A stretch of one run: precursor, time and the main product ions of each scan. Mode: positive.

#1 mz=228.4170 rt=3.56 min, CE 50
strong (>30%): 70.0650
weak (<5%): 86.0963

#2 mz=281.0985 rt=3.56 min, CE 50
strong (>30%): 86.0963 228.4174
medium (5-30%): 75.5909
weak (<5%): 81.4625

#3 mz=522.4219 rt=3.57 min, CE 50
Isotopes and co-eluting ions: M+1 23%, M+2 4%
strong (>30%): 104.1069
weak (<5%): 60.0806

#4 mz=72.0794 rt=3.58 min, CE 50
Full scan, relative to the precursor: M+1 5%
strong (>30%): 55.0541 72.0807
medium (5-30%): 57.0572

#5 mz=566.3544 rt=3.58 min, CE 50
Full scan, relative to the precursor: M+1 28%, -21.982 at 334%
strong (>30%): 66.0293 72.0809 104.1068 114.8929 120.0807 166.8494

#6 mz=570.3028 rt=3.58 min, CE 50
strong (>30%): 70.0651 86.0965 102.9179 110.0711 176.9885 186.9334 482.2901

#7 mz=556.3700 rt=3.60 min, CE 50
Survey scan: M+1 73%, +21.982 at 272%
strong (>30%): 70.0652 72.0806 84.0805 86.0965 189.8827 225.1597 228.2624 242.1875
medium (5-30%): 103.9609

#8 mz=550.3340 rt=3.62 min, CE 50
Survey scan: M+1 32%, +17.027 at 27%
strong (>30%): 228.4176 235.1198
medium (5-30%): 110.0716 114.7615 177.6150 261.5828

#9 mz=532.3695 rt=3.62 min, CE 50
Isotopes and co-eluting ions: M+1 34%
strong (>30%): 72.0808 86.0965
medium (5-30%): 143.1178

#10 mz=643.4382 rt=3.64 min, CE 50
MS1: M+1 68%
strong (>30%): 70.0648 72.0806 86.0963 116.0704 128.8518 459.3308

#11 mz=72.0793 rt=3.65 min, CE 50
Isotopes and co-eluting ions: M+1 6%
strong (>30%): 55.0541 72.0807
medium (5-30%): 57.0572

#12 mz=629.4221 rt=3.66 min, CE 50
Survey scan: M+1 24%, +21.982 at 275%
strong (>30%): 70.0651 72.0803 169.1324 226.0934 507.3181

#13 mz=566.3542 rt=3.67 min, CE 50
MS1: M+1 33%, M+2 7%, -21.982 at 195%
strong (>30%): 70.0650 72.0809 87.1025 108.8658 120.0811 146.0392 219.1510

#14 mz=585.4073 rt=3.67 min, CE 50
strong (>30%): 228.4283
medium (5-30%): 71.2441 71.2922 77.9839 228.4507 304.4433 535.5948

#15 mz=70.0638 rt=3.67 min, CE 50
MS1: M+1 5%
strong (>30%): 70.0650
weak (<5%): 43.0541 68.0496

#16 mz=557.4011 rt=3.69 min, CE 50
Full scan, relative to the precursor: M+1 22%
strong (>30%): 72.0808 86.0963 112.0655 124.8652 197.0256 225.1597 242.1867 330.1652 407.2389 451.8429

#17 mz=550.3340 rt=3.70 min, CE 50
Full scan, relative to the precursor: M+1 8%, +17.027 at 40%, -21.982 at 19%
strong (>30%): 228.3984 228.4308
medium (5-30%): 64.2583 72.3473 81.3084 93.3499 166.4014 168.1008 182.7110 232.5333

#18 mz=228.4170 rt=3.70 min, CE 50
strong (>30%): 70.0650
weak (<5%): 86.0963

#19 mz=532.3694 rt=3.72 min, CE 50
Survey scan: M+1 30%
strong (>30%): 70.0654 72.0805 86.0961 143.1182

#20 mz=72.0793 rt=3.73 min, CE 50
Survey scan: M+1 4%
strong (>30%): 55.0541 72.0807
medium (5-30%): 57.0572

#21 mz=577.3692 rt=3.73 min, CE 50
strong (>30%): 70.0651
medium (5-30%): 277.7271 431.6946 471.8438

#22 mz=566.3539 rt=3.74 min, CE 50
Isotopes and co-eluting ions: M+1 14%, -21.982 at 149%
strong (>30%): 228.4040 228.4362
medium (5-30%): 74.4967 93.7697 120.0809 217.8015 278.4361

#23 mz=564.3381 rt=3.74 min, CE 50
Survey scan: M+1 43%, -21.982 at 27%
strong (>30%): 70.0650
medium (5-30%): 65.0744 120.0811 229.1549

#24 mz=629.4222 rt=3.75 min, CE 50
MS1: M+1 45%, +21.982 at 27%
strong (>30%): 228.4094
medium (5-30%): 70.0651 115.2336 223.1457 228.4401 262.6369

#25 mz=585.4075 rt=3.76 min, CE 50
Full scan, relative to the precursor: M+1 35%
strong (>30%): 228.4099
medium (5-30%): 83.2613 228.4404 421.3536

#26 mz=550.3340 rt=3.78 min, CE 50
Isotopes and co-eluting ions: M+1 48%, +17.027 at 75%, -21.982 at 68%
strong (>30%): 235.1050 348.0546 435.4077 473.9158

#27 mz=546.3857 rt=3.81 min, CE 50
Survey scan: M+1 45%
strong (>30%): 70.0651 72.0809 86.0967
medium (5-30%): 168.9639

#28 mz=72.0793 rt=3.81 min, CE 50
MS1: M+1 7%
strong (>30%): 55.0541 72.0807
medium (5-30%): 57.0572

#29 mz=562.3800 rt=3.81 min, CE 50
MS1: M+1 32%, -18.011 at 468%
strong (>30%): 70.0651 86.0966 271.1492 375.7158 524.5697

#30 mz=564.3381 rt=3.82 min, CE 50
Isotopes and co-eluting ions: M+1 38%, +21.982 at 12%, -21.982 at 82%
strong (>30%): 70.0652 228.4182
medium (5-30%): 105.4820 132.5953 143.6003 460.8430

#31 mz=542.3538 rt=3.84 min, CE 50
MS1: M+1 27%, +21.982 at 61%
strong (>30%): 70.0650 86.0964 302.7415 352.9009 395.8490

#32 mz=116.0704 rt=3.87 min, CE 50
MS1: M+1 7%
strong (>30%): 70.0650
medium (5-30%): 116.0705

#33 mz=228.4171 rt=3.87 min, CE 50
strong (>30%): 70.0650

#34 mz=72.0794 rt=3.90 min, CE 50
strong (>30%): 55.0541 72.0807
medium (5-30%): 57.0572

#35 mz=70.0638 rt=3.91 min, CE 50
strong (>30%): 70.0650
weak (<5%): 43.0542 68.0492

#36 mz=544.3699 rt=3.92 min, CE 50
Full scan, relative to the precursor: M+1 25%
strong (>30%): 70.0650 228.4172
medium (5-30%): 63.2812 72.0803 87.1838 118.2440 229.1531

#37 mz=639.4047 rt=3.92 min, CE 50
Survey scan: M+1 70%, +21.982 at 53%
strong (>30%): 70.0650 130.0972
medium (5-30%): 112.0867 193.3115 228.3852 228.4328
weak (<5%): 228.3356 228.4829

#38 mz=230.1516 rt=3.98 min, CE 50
strong (>30%): 70.0650 71.0683

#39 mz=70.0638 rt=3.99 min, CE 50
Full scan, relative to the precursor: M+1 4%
strong (>30%): 70.0651
weak (<5%): 43.0543 68.0496

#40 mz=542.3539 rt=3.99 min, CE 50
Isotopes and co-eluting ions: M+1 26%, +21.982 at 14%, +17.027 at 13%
strong (>30%): 228.4175
medium (5-30%): 70.0652 139.1924

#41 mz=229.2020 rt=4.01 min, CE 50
strong (>30%): 70.0650

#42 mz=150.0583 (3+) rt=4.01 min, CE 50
strong (>30%): 56.0494 61.0106 104.0526 133.0317 228.4064
medium (5-30%): 56.7110 60.1983 76.4226 87.0264 99.0961 102.0547 128.3691 163.5316 228.4381 233.2951 242.9551 437.6523

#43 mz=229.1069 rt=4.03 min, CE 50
strong (>30%): 70.0650

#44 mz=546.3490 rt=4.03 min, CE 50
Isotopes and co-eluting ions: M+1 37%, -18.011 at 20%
strong (>30%): 70.0648 228.4178
medium (5-30%): 228.4441 229.1558

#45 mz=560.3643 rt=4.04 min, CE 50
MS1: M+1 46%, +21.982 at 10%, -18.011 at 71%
strong (>30%): 70.0650 228.4170
medium (5-30%): 60.8575 86.0965 155.5887 229.1550 371.6112 437.6232

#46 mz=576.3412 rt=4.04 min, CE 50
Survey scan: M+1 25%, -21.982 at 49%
strong (>30%): 70.0650 229.1552
medium (5-30%): 72.0808 106.9638

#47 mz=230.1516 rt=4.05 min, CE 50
strong (>30%): 70.0650 71.0683

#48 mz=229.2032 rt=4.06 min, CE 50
strong (>30%): 70.0650

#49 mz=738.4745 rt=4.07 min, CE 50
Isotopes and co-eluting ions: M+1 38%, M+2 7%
strong (>30%): 116.0706 213.1232
medium (5-30%): 171.1499 608.5778

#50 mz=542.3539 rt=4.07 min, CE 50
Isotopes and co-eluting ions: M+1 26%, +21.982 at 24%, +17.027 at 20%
strong (>30%): 70.0652 127.1372 163.8806 416.0124

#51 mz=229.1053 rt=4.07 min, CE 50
strong (>30%): 70.0650

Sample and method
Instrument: Thermo Orbitrap Exploris 240
Sample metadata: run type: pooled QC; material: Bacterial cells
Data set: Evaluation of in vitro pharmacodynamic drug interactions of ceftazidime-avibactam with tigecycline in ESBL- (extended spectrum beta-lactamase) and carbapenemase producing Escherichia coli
